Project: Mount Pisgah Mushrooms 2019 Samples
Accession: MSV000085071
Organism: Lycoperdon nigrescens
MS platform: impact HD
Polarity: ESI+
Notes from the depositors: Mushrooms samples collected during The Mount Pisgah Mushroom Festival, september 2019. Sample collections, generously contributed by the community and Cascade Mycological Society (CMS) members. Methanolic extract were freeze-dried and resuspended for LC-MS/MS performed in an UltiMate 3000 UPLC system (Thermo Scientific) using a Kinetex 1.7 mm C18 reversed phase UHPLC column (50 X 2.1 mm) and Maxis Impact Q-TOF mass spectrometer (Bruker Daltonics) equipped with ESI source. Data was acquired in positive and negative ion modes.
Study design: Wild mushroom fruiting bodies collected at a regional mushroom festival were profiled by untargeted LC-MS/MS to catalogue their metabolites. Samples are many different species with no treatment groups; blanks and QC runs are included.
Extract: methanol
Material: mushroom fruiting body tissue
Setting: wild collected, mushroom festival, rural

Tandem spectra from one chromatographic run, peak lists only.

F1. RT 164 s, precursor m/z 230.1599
m/z 68.020; intensity 1 / m/z 69.004; intensity 3 / m/z 70.036; intensity 17 / m/z 86.033; intensity 4 / m/z 87.017; intensity 24 / m/z 98.034; intensity 100 / m/z 99.037; intensity 5 / m/z 116.046; intensity 26 / m/z 127.009; intensity 3

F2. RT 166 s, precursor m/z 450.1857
m/z 84.017; intensity 11 / m/z 99.030; intensity 41 / m/z 127.027; intensity 12 / m/z 130.027; intensity 87 / m/z 131.025; intensity 10 / m/z 145.039; intensity 100 / m/z 153.045; intensity 24 / m/z 177.014; intensity 91 / m/z 177.998; intensity 23 / m/z 181.042; intensity 17 / m/z 195.026; intensity 25 / m/z 199.054; intensity 49 / m/z 231.028; intensity 10 / m/z 288.053; intensity 13

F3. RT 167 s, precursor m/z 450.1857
m/z 99.030; intensity 47 / m/z 127.027; intensity 12 / m/z 130.027; intensity 100 / m/z 131.025; intensity 14 / m/z 145.039; intensity 98 / m/z 153.045; intensity 33 / m/z 177.014; intensity 97 / m/z 177.998; intensity 27 / m/z 181.042; intensity 18 / m/z 195.026; intensity 27 / m/z 199.054; intensity 46 / m/z 239.074; intensity 12 / m/z 288.053; intensity 15 / m/z 306.065; intensity 11

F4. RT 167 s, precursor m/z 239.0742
m/z 100.049; intensity 33 / m/z 110.048; intensity 9 / m/z 121.077; intensity 8 / m/z 127.008; intensity 8 / m/z 128.048; intensity 50 / m/z 130.044; intensity 10 / m/z 136.040; intensity 30 / m/z 148.087; intensity 13 / m/z 166.105; intensity 16 / m/z 183.093; intensity 8 / m/z 192.122; intensity 8 / m/z 193.115; intensity 47 / m/z 237.145; intensity 13 / m/z 239.073; intensity 100

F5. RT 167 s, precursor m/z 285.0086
m/z 65.009; intensity 3 / m/z 80.022; intensity 2 / m/z 92.023; intensity 78 / m/z 93.026; intensity 4 / m/z 108.020; intensity 100 / m/z 109.022; intensity 5 / m/z 110.035; intensity 7 / m/z 120.032; intensity 2 / m/z 128.048; intensity 4 / m/z 129.994; intensity 10 / m/z 131.991; intensity 2 / m/z 155.991; intensity 82 / m/z 156.993; intensity 6 / m/z 157.987; intensity 3

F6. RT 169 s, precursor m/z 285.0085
m/z 65.010; intensity 4 / m/z 80.021; intensity 2 / m/z 92.023; intensity 74 / m/z 93.027; intensity 4 / m/z 108.019; intensity 100 / m/z 109.023; intensity 5 / m/z 110.036; intensity 5 / m/z 120.031; intensity 2 / m/z 129.994; intensity 10 / m/z 131.991; intensity 2 / m/z 155.991; intensity 84 / m/z 156.993; intensity 5 / m/z 157.988; intensity 2 / m/z 184.055; intensity 1

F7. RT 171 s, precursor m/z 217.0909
m/z 83.022; intensity 39 / m/z 99.018; intensity 18 / m/z 101.034; intensity 32 / m/z 105.044; intensity 8 / m/z 111.020; intensity 88 / m/z 113.035; intensity 32 / m/z 120.057; intensity 7 / m/z 127.051; intensity 26 / m/z 137.040; intensity 7 / m/z 139.031; intensity 7 / m/z 155.050; intensity 100 / m/z 156.054; intensity 7 / m/z 173.061; intensity 42 / m/z 217.090; intensity 8

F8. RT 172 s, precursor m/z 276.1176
m/z 123.021; intensity 12 / m/z 126.001; intensity 15 / m/z 127.009; intensity 10 / m/z 150.033; intensity 10 / m/z 151.042; intensity 100 / m/z 152.047; intensity 10 / m/z 153.026; intensity 16 / m/z 162.010; intensity 7 / m/z 170.056; intensity 7 / m/z 185.080; intensity 11 / m/z 212.105; intensity 48 / m/z 213.109; intensity 8 / m/z 268.134; intensity 7 / m/z 274.167; intensity 8

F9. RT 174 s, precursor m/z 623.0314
m/z 289.932; intensity 5 / m/z 331.943; intensity 8 / m/z 351.953; intensity 7 / m/z 393.963; intensity 15 / m/z 413.968; intensity 8 / m/z 415.967; intensity 10 / m/z 455.983; intensity 14 / m/z 457.977; intensity 5 / m/z 475.990; intensity 18 / m/z 477.986; intensity 29 / m/z 540.004; intensity 87 / m/z 541.007; intensity 7 / m/z 558.014; intensity 27 / m/z 623.032; intensity 100

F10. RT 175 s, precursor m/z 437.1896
m/z 84.017; intensity 4 / m/z 88.012; intensity 3 / m/z 130.027; intensity 100 / m/z 131.031; intensity 6 / m/z 154.029; intensity 14 / m/z 161.078; intensity 3 / m/z 171.057; intensity 5 / m/z 172.041; intensity 14 / m/z 196.025; intensity 2 / m/z 199.054; intensity 5 / m/z 213.070; intensity 6 / m/z 217.065; intensity 8 / m/z 241.068; intensity 7 / m/z 259.078; intensity 10

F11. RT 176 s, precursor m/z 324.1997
m/z 95.035; intensity 29 / m/z 110.046; intensity 54 / m/z 120.057; intensity 16 / m/z 154.113; intensity 24 / m/z 156.056; intensity 17 / m/z 164.050; intensity 59 / m/z 210.059; intensity 34 / m/z 221.150; intensity 16 / m/z 264.142; intensity 13 / m/z 267.139; intensity 24 / m/z 270.192; intensity 15 / m/z 279.201; intensity 100 / m/z 279.700; intensity 36 / m/z 302.205; intensity 18

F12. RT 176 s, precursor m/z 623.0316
m/z 331.944; intensity 7 / m/z 351.950; intensity 6 / m/z 353.948; intensity 4 / m/z 393.962; intensity 12 / m/z 413.970; intensity 11 / m/z 415.967; intensity 11 / m/z 455.982; intensity 13 / m/z 457.979; intensity 4 / m/z 475.989; intensity 13 / m/z 477.985; intensity 27 / m/z 540.004; intensity 70 / m/z 541.006; intensity 7 / m/z 558.016; intensity 26 / m/z 623.032; intensity 100

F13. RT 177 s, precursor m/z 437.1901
m/z 84.017; intensity 4 / m/z 88.013; intensity 7 / m/z 130.027; intensity 100 / m/z 131.030; intensity 6 / m/z 154.029; intensity 13 / m/z 171.058; intensity 12 / m/z 172.041; intensity 16 / m/z 183.132; intensity 6 / m/z 199.054; intensity 6 / m/z 211.128; intensity 4 / m/z 213.071; intensity 13 / m/z 217.066; intensity 13 / m/z 241.066; intensity 8 / m/z 259.079; intensity 10

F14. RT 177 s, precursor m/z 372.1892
m/z 70.036; intensity 18 / m/z 86.070; intensity 17 / m/z 124.995; intensity 10 / m/z 127.089; intensity 26 / m/z 136.994; intensity 100 / m/z 143.006; intensity 23 / m/z 208.115; intensity 16 / m/z 229.067; intensity 16 / m/z 261.110; intensity 34 / m/z 267.141; intensity 18 / m/z 269.118; intensity 94 / m/z 270.122; intensity 17 / m/z 328.194; intensity 23 / m/z 354.191; intensity 17

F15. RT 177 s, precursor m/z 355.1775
m/z 82.038; intensity 17 / m/z 120.056; intensity 9 / m/z 125.084; intensity 15 / m/z 127.009; intensity 24 / m/z 128.048; intensity 17 / m/z 136.053; intensity 40 / m/z 153.082; intensity 100 / m/z 154.067; intensity 7 / m/z 185.079; intensity 9 / m/z 186.087; intensity 8 / m/z 199.091; intensity 58 / m/z 221.148; intensity 8 / m/z 291.158; intensity 32 / m/z 309.169; intensity 21

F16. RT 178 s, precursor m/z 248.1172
m/z 67.025; intensity 3 / m/z 69.041; intensity 4 / m/z 75.993; intensity 3 / m/z 86.999; intensity 4 / m/z 88.979; intensity 14 / m/z 97.075; intensity 3 / m/z 104.975; intensity 4 / m/z 107.060; intensity 3 / m/z 109.076; intensity 17 / m/z 122.004; intensity 4 / m/z 127.088; intensity 8 / m/z 159.063; intensity 100 / m/z 160.067; intensity 9 / m/z 161.079; intensity 26

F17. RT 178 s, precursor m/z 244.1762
m/z 67.025; intensity 3 / m/z 71.058; intensity 3 / m/z 72.052; intensity 3 / m/z 82.037; intensity 4 / m/z 84.054; intensity 100 / m/z 88.979; intensity 5 / m/z 102.066; intensity 72 / m/z 103.069; intensity 3 / m/z 107.060; intensity 2 / m/z 109.076; intensity 9 / m/z 127.089; intensity 5 / m/z 130.064; intensity 52 / m/z 159.063; intensity 33 / m/z 198.167; intensity 6

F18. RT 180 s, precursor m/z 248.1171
m/z 67.025; intensity 6 / m/z 69.040; intensity 9 / m/z 75.992; intensity 4 / m/z 86.999; intensity 7 / m/z 87.995; intensity 6 / m/z 88.979; intensity 17 / m/z 97.075; intensity 5 / m/z 99.054; intensity 4 / m/z 104.975; intensity 4 / m/z 109.076; intensity 19 / m/z 127.088; intensity 7 / m/z 159.064; intensity 100 / m/z 160.067; intensity 6 / m/z 161.079; intensity 29

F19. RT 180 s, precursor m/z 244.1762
m/z 70.036; intensity 3 / m/z 72.051; intensity 5 / m/z 82.038; intensity 3 / m/z 84.053; intensity 100 / m/z 85.057; intensity 8 / m/z 95.060; intensity 2 / m/z 102.066; intensity 63 / m/z 103.069; intensity 4 / m/z 109.077; intensity 4 / m/z 130.063; intensity 41 / m/z 131.066; intensity 3 / m/z 140.085; intensity 6 / m/z 159.064; intensity 8 / m/z 198.166; intensity 4

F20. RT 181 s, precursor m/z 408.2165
m/z 67.024; intensity 1 / m/z 86.069; intensity 1 / m/z 109.076; intensity 11 / m/z 120.057; intensity 2 / m/z 136.041; intensity 3 / m/z 141.106; intensity 100 / m/z 142.109; intensity 10 / m/z 178.013; intensity 2 / m/z 205.027; intensity 1 / m/z 244.141; intensity 8 / m/z 276.169; intensity 98 / m/z 277.172; intensity 16 / m/z 278.175; intensity 2 / m/z 408.217; intensity 11

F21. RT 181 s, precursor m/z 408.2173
m/z 109.076; intensity 11 / m/z 120.057; intensity 3 / m/z 136.040; intensity 3 / m/z 141.105; intensity 100 / m/z 142.108; intensity 9 / m/z 178.013; intensity 5 / m/z 185.079; intensity 2 / m/z 205.025; intensity 2 / m/z 244.140; intensity 6 / m/z 276.169; intensity 79 / m/z 277.171; intensity 13 / m/z 362.110; intensity 4 / m/z 406.222; intensity 3 / m/z 408.218; intensity 8

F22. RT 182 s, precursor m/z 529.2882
m/z 157.081; intensity 23 / m/z 229.138; intensity 12 / m/z 247.134; intensity 13 / m/z 263.128; intensity 17 / m/z 293.178; intensity 17 / m/z 307.193; intensity 21 / m/z 417.240; intensity 23 / m/z 423.276; intensity 13 / m/z 435.250; intensity 40 / m/z 436.252; intensity 13 / m/z 450.148; intensity 18 / m/z 453.258; intensity 40 / m/z 454.266; intensity 16 / m/z 529.288; intensity 100

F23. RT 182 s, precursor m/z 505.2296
m/z 130.027; intensity 21 / m/z 147.055; intensity 24 / m/z 159.064; intensity 39 / m/z 194.008; intensity 18 / m/z 202.111; intensity 17 / m/z 216.018; intensity 24 / m/z 233.044; intensity 17 / m/z 240.017; intensity 100 / m/z 319.978; intensity 54 / m/z 358.171; intensity 29 / m/z 396.140; intensity 39 / m/z 403.251; intensity 26 / m/z 428.168; intensity 19 / m/z 462.326; intensity 38

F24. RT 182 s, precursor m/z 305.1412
m/z 88.979; intensity 15 / m/z 95.033; intensity 16 / m/z 109.076; intensity 12 / m/z 120.057; intensity 17 / m/z 127.009; intensity 15 / m/z 127.089; intensity 15 / m/z 130.042; intensity 17 / m/z 146.038; intensity 18 / m/z 148.054; intensity 100 / m/z 154.113; intensity 11 / m/z 158.063; intensity 17 / m/z 159.063; intensity 83 / m/z 162.002; intensity 17 / m/z 194.062; intensity 10

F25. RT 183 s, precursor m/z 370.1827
m/z 127.009; intensity 47 / m/z 128.047; intensity 16 / m/z 153.082; intensity 47 / m/z 154.085; intensity 13 / m/z 185.079; intensity 100 / m/z 186.087; intensity 73 / m/z 189.111; intensity 17 / m/z 199.090; intensity 26 / m/z 200.093; intensity 17 / m/z 230.082; intensity 11 / m/z 269.119; intensity 23 / m/z 303.160; intensity 11 / m/z 304.164; intensity 24 / m/z 308.205; intensity 14

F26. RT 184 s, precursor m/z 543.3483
m/z 72.052; intensity 42 / m/z 129.080; intensity 94 / m/z 157.078; intensity 95 / m/z 185.147; intensity 25 / m/z 211.129; intensity 53 / m/z 214.103; intensity 41 / m/z 231.156; intensity 25 / m/z 249.149; intensity 95 / m/z 256.152; intensity 67 / m/z 261.150; intensity 29 / m/z 285.182; intensity 34 / m/z 313.176; intensity 100 / m/z 384.254; intensity 26 / m/z 423.248; intensity 53

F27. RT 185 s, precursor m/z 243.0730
m/z 103.029; intensity 5 / m/z 130.042; intensity 8 / m/z 145.054; intensity 18 / m/z 146.057; intensity 4 / m/z 157.043; intensity 5 / m/z 170.052; intensity 22 / m/z 172.068; intensity 100 / m/z 173.070; intensity 10 / m/z 198.049; intensity 92 / m/z 199.053; intensity 9 / m/z 200.064; intensity 13 / m/z 216.061; intensity 52 / m/z 217.063; intensity 6 / m/z 243.073; intensity 48

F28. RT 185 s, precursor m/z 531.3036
m/z 157.081; intensity 33 / m/z 209.116; intensity 17 / m/z 247.134; intensity 21 / m/z 249.150; intensity 83 / m/z 250.156; intensity 58 / m/z 277.182; intensity 21 / m/z 389.242; intensity 31 / m/z 435.248; intensity 17 / m/z 437.264; intensity 82 / m/z 438.265; intensity 27 / m/z 453.259; intensity 60 / m/z 455.273; intensity 21 / m/z 529.288; intensity 97 / m/z 531.303; intensity 100

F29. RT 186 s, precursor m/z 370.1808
m/z 126.002; intensity 9 / m/z 127.009; intensity 50 / m/z 153.080; intensity 8 / m/z 159.063; intensity 8 / m/z 181.078; intensity 13 / m/z 184.072; intensity 18 / m/z 185.080; intensity 100 / m/z 186.087; intensity 67 / m/z 187.083; intensity 7 / m/z 269.120; intensity 15 / m/z 308.207; intensity 8 / m/z 338.198; intensity 57 / m/z 352.238; intensity 12 / m/z 370.186; intensity 13

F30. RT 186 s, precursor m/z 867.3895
m/z 127.089; intensity 4 / m/z 159.064; intensity 20 / m/z 162.002; intensity 5 / m/z 179.030; intensity 24 / m/z 202.109; intensity 16 / m/z 287.131; intensity 58 / m/z 288.129; intensity 10 / m/z 305.142; intensity 45 / m/z 306.145; intensity 8 / m/z 359.155; intensity 24 / m/z 360.158; intensity 5 / m/z 434.190; intensity 100 / m/z 435.193; intensity 22 / m/z 436.193; intensity 7

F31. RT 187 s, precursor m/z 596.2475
m/z 130.028; intensity 26 / m/z 159.064; intensity 60 / m/z 191.096; intensity 18 / m/z 208.044; intensity 80 / m/z 209.046; intensity 16 / m/z 226.059; intensity 18 / m/z 238.056; intensity 60 / m/z 256.069; intensity 19 / m/z 274.078; intensity 13 / m/z 287.131; intensity 22 / m/z 422.236; intensity 17 / m/z 512.200; intensity 20 / m/z 593.294; intensity 100 / m/z 594.298; intensity 50

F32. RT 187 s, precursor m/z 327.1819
m/z 128.048; intensity 13 / m/z 142.076; intensity 4 / m/z 154.067; intensity 9 / m/z 154.105; intensity 4 / m/z 181.078; intensity 17 / m/z 182.084; intensity 4 / m/z 185.079; intensity 4 / m/z 227.085; intensity 6 / m/z 279.156; intensity 4 / m/z 281.174; intensity 6 / m/z 308.184; intensity 4 / m/z 309.171; intensity 7 / m/z 325.197; intensity 4 / m/z 327.181; intensity 100

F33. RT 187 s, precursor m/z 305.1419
m/z 88.978; intensity 7 / m/z 95.034; intensity 6 / m/z 95.059; intensity 6 / m/z 105.046; intensity 8 / m/z 127.088; intensity 6 / m/z 159.064; intensity 45 / m/z 160.065; intensity 6 / m/z 160.092; intensity 8 / m/z 162.003; intensity 6 / m/z 174.109; intensity 9 / m/z 186.109; intensity 7 / m/z 268.192; intensity 12 / m/z 286.204; intensity 100 / m/z 287.210; intensity 27

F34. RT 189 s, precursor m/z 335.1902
m/z 86.033; intensity 8 / m/z 88.978; intensity 3 / m/z 97.075; intensity 3 / m/z 109.076; intensity 5 / m/z 122.003; intensity 9 / m/z 127.088; intensity 10 / m/z 144.027; intensity 5 / m/z 159.063; intensity 100 / m/z 160.066; intensity 11 / m/z 161.079; intensity 15 / m/z 185.081; intensity 3 / m/z 190.034; intensity 13 / m/z 202.108; intensity 3 / m/z 316.146; intensity 6

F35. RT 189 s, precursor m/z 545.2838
m/z 157.081; intensity 7 / m/z 195.099; intensity 9 / m/z 249.114; intensity 6 / m/z 263.130; intensity 11 / m/z 265.145; intensity 8 / m/z 325.170; intensity 7 / m/z 339.186; intensity 7 / m/z 387.226; intensity 7 / m/z 415.220; intensity 9 / m/z 433.231; intensity 21 / m/z 434.235; intensity 7 / m/z 451.242; intensity 13 / m/z 469.255; intensity 12 / m/z 545.283; intensity 100

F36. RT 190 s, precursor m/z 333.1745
m/z 86.032; intensity 9 / m/z 109.076; intensity 6 / m/z 122.003; intensity 10 / m/z 127.089; intensity 6 / m/z 144.026; intensity 6 / m/z 158.039; intensity 10 / m/z 159.063; intensity 100 / m/z 160.066; intensity 6 / m/z 162.996; intensity 6 / m/z 190.036; intensity 12 / m/z 270.136; intensity 20 / m/z 288.147; intensity 26 / m/z 289.150; intensity 5 / m/z 316.144; intensity 12

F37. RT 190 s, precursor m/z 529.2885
m/z 157.081; intensity 16 / m/z 223.121; intensity 11 / m/z 247.132; intensity 12 / m/z 249.150; intensity 19 / m/z 250.156; intensity 17 / m/z 263.130; intensity 20 / m/z 275.165; intensity 14 / m/z 293.178; intensity 12 / m/z 417.237; intensity 18 / m/z 435.247; intensity 28 / m/z 437.263; intensity 30 / m/z 453.260; intensity 21 / m/z 455.274; intensity 11 / m/z 529.287; intensity 100

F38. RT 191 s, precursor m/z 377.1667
m/z 84.017; intensity 9 / m/z 109.076; intensity 8 / m/z 122.003; intensity 23 / m/z 126.001; intensity 7 / m/z 127.009; intensity 3 / m/z 127.088; intensity 16 / m/z 130.027; intensity 6 / m/z 142.011; intensity 8 / m/z 159.063; intensity 100 / m/z 160.067; intensity 10 / m/z 161.060; intensity 4 / m/z 185.080; intensity 27 / m/z 186.085; intensity 5 / m/z 188.019; intensity 8

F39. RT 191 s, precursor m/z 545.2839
m/z 157.080; intensity 16 / m/z 158.095; intensity 11 / m/z 233.118; intensity 16 / m/z 263.130; intensity 9 / m/z 265.145; intensity 12 / m/z 387.224; intensity 8 / m/z 405.236; intensity 8 / m/z 415.221; intensity 10 / m/z 433.231; intensity 18 / m/z 451.242; intensity 14 / m/z 469.255; intensity 14 / m/z 471.270; intensity 34 / m/z 543.267; intensity 14 / m/z 545.283; intensity 100

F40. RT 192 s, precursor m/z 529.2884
m/z 157.080; intensity 10 / m/z 247.134; intensity 11 / m/z 263.129; intensity 10 / m/z 323.190; intensity 11 / m/z 389.242; intensity 10 / m/z 399.226; intensity 7 / m/z 417.236; intensity 24 / m/z 423.278; intensity 11 / m/z 435.247; intensity 31 / m/z 436.252; intensity 10 / m/z 437.261; intensity 14 / m/z 453.260; intensity 22 / m/z 454.261; intensity 7 / m/z 529.288; intensity 100

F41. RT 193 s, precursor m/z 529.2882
m/z 157.081; intensity 9 / m/z 247.134; intensity 13 / m/z 263.130; intensity 15 / m/z 264.136; intensity 8 / m/z 293.178; intensity 11 / m/z 323.190; intensity 24 / m/z 389.241; intensity 10 / m/z 399.225; intensity 7 / m/z 417.237; intensity 44 / m/z 418.240; intensity 13 / m/z 435.248; intensity 24 / m/z 436.251; intensity 7 / m/z 453.259; intensity 17 / m/z 529.288; intensity 100

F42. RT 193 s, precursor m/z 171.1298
m/z 72.016; intensity 100 / m/z 72.053; intensity 4 / m/z 83.059; intensity 23 / m/z 89.044; intensity 24 / m/z 97.967; intensity 5 / m/z 103.982; intensity 4 / m/z 122.002; intensity 5 / m/z 129.046; intensity 4 / m/z 171.129; intensity 12

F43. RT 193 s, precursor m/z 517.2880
m/z 157.081; intensity 57 / m/z 209.116; intensity 15 / m/z 237.147; intensity 18 / m/z 249.150; intensity 19 / m/z 288.188; intensity 23 / m/z 335.149; intensity 100 / m/z 336.151; intensity 16 / m/z 403.257; intensity 23 / m/z 414.266; intensity 17 / m/z 439.281; intensity 44 / m/z 441.257; intensity 31 / m/z 473.341; intensity 18 / m/z 515.305; intensity 61 / m/z 517.288; intensity 50

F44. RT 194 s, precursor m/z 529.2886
m/z 157.081; intensity 13 / m/z 247.134; intensity 13 / m/z 251.165; intensity 9 / m/z 263.129; intensity 17 / m/z 275.166; intensity 8 / m/z 291.163; intensity 10 / m/z 293.178; intensity 12 / m/z 323.190; intensity 20 / m/z 389.240; intensity 10 / m/z 417.236; intensity 31 / m/z 418.240; intensity 11 / m/z 435.247; intensity 23 / m/z 453.258; intensity 21 / m/z 529.288; intensity 100

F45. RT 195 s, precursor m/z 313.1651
m/z 82.038; intensity 13 / m/z 96.054; intensity 11 / m/z 136.054; intensity 11 / m/z 137.086; intensity 43 / m/z 138.088; intensity 5 / m/z 142.064; intensity 25 / m/z 153.080; intensity 6 / m/z 165.082; intensity 100 / m/z 166.084; intensity 9 / m/z 183.095; intensity 32 / m/z 196.112; intensity 5 / m/z 211.091; intensity 15 / m/z 267.156; intensity 31 / m/z 311.206; intensity 9

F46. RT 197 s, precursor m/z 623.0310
m/z 331.945; intensity 7 / m/z 351.951; intensity 7 / m/z 393.962; intensity 13 / m/z 413.971; intensity 11 / m/z 415.966; intensity 10 / m/z 455.983; intensity 15 / m/z 457.977; intensity 6 / m/z 475.988; intensity 15 / m/z 477.985; intensity 28 / m/z 478.981; intensity 4 / m/z 540.004; intensity 74 / m/z 541.004; intensity 7 / m/z 558.014; intensity 22 / m/z 623.031; intensity 100

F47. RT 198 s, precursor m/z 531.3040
m/z 157.081; intensity 14 / m/z 235.134; intensity 58 / m/z 247.133; intensity 17 / m/z 249.149; intensity 18 / m/z 389.239; intensity 24 / m/z 417.236; intensity 13 / m/z 419.253; intensity 15 / m/z 435.247; intensity 17 / m/z 441.231; intensity 14 / m/z 443.246; intensity 15 / m/z 453.259; intensity 15 / m/z 455.273; intensity 15 / m/z 529.288; intensity 92 / m/z 531.303; intensity 100

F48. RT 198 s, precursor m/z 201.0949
m/z 67.025; intensity 15 / m/z 71.020; intensity 8 / m/z 79.026; intensity 6 / m/z 91.028; intensity 32 / m/z 93.043; intensity 29 / m/z 95.023; intensity 5 / m/z 95.059; intensity 100 / m/z 96.064; intensity 7 / m/z 109.077; intensity 25 / m/z 119.062; intensity 15 / m/z 137.075; intensity 12 / m/z 138.023; intensity 4 / m/z 167.019; intensity 5 / m/z 185.029; intensity 7

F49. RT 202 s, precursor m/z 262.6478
m/z 81.042; intensity 11 / m/z 95.034; intensity 6 / m/z 109.077; intensity 15 / m/z 121.016; intensity 10 / m/z 124.993; intensity 8 / m/z 127.009; intensity 100 / m/z 128.013; intensity 8 / m/z 139.028; intensity 19 / m/z 185.080; intensity 10 / m/z 186.088; intensity 40 / m/z 198.105; intensity 19 / m/z 215.137; intensity 7 / m/z 230.079; intensity 15 / m/z 249.128; intensity 14

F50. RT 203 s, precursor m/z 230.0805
m/z 69.028; intensity 4 / m/z 94.026; intensity 3 / m/z 99.997; intensity 12 / m/z 127.010; intensity 100 / m/z 127.088; intensity 2 / m/z 128.011; intensity 5 / m/z 129.006; intensity 5 / m/z 139.978; intensity 3 / m/z 143.006; intensity 11 / m/z 152.995; intensity 3 / m/z 170.172; intensity 7 / m/z 186.087; intensity 7 / m/z 210.135; intensity 6 / m/z 213.997; intensity 8

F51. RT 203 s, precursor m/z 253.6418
m/z 68.020; intensity 1 / m/z 84.017; intensity 38 / m/z 109.077; intensity 5 / m/z 114.031; intensity 20 / m/z 127.009; intensity 3 / m/z 127.089; intensity 16 / m/z 130.027; intensity 100 / m/z 131.031; intensity 4 / m/z 142.028; intensity 10 / m/z 154.114; intensity 1 / m/z 186.088; intensity 1 / m/z 194.138; intensity 1 / m/z 198.106; intensity 2 / m/z 210.133; intensity 2

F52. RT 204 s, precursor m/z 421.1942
m/z 84.017; intensity 9 / m/z 130.027; intensity 100 / m/z 131.030; intensity 5 / m/z 142.010; intensity 6 / m/z 143.067; intensity 10 / m/z 161.079; intensity 20 / m/z 169.085; intensity 6 / m/z 188.020; intensity 10 / m/z 213.070; intensity 5 / m/z 215.094; intensity 9 / m/z 217.066; intensity 7 / m/z 232.121; intensity 6 / m/z 259.077; intensity 6 / m/z 298.137; intensity 5

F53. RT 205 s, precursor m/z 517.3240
m/z 155.065; intensity 15 / m/z 157.081; intensity 71 / m/z 158.084; intensity 10 / m/z 169.081; intensity 13 / m/z 171.083; intensity 9 / m/z 249.149; intensity 14 / m/z 250.156; intensity 7 / m/z 251.165; intensity 18 / m/z 421.267; intensity 8 / m/z 439.278; intensity 12 / m/z 441.294; intensity 100 / m/z 442.298; intensity 32 / m/z 515.307; intensity 12 / m/z 517.323; intensity 55

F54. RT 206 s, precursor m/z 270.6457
m/z 81.042; intensity 5 / m/z 95.059; intensity 5 / m/z 127.009; intensity 100 / m/z 128.013; intensity 5 / m/z 151.090; intensity 22 / m/z 152.990; intensity 9 / m/z 165.028; intensity 5 / m/z 165.107; intensity 5 / m/z 171.003; intensity 26 / m/z 177.108; intensity 5 / m/z 185.079; intensity 14 / m/z 186.088; intensity 66 / m/z 187.090; intensity 6 / m/z 230.080; intensity 32

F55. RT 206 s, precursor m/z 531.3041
m/z 157.081; intensity 15 / m/z 235.133; intensity 26 / m/z 236.138; intensity 8 / m/z 247.133; intensity 7 / m/z 263.166; intensity 16 / m/z 389.242; intensity 17 / m/z 407.252; intensity 16 / m/z 435.246; intensity 14 / m/z 443.247; intensity 27 / m/z 453.258; intensity 67 / m/z 454.261; intensity 17 / m/z 455.274; intensity 16 / m/z 529.287; intensity 100 / m/z 531.303; intensity 35

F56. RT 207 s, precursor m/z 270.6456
m/z 127.009; intensity 100 / m/z 128.012; intensity 6 / m/z 151.091; intensity 28 / m/z 152.991; intensity 10 / m/z 165.028; intensity 7 / m/z 165.107; intensity 5 / m/z 171.003; intensity 33 / m/z 177.030; intensity 8 / m/z 177.107; intensity 6 / m/z 185.080; intensity 23 / m/z 186.087; intensity 63 / m/z 187.088; intensity 7 / m/z 230.080; intensity 23 / m/z 249.131; intensity 5

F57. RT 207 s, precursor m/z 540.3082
m/z 127.009; intensity 13 / m/z 139.090; intensity 5 / m/z 153.027; intensity 4 / m/z 185.080; intensity 11 / m/z 186.087; intensity 4 / m/z 293.199; intensity 4 / m/z 419.230; intensity 10 / m/z 437.241; intensity 100 / m/z 438.245; intensity 26 / m/z 439.242; intensity 7 / m/z 481.232; intensity 6 / m/z 496.316; intensity 59 / m/z 497.319; intensity 18 / m/z 498.330; intensity 14

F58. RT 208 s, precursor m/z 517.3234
m/z 157.081; intensity 68 / m/z 223.132; intensity 24 / m/z 249.149; intensity 56 / m/z 250.156; intensity 31 / m/z 251.164; intensity 30 / m/z 420.253; intensity 22 / m/z 421.269; intensity 32 / m/z 438.266; intensity 27 / m/z 439.277; intensity 48 / m/z 441.294; intensity 71 / m/z 442.299; intensity 27 / m/z 514.298; intensity 39 / m/z 515.306; intensity 100 / m/z 517.323; intensity 85

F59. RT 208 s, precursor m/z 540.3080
m/z 127.009; intensity 18 / m/z 139.090; intensity 7 / m/z 145.022; intensity 8 / m/z 185.079; intensity 9 / m/z 211.117; intensity 5 / m/z 419.229; intensity 11 / m/z 437.241; intensity 100 / m/z 438.244; intensity 29 / m/z 439.243; intensity 7 / m/z 453.237; intensity 5 / m/z 481.233; intensity 6 / m/z 496.316; intensity 59 / m/z 497.319; intensity 18 / m/z 498.325; intensity 9

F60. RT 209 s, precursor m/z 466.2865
m/z 95.033; intensity 3 / m/z 110.047; intensity 21 / m/z 111.053; intensity 3 / m/z 156.056; intensity 21 / m/z 402.266; intensity 3 / m/z 405.267; intensity 4 / m/z 418.263; intensity 6 / m/z 420.279; intensity 41 / m/z 421.282; intensity 12 / m/z 422.292; intensity 6 / m/z 448.277; intensity 2 / m/z 464.270; intensity 5 / m/z 464.344; intensity 2 / m/z 466.286; intensity 100
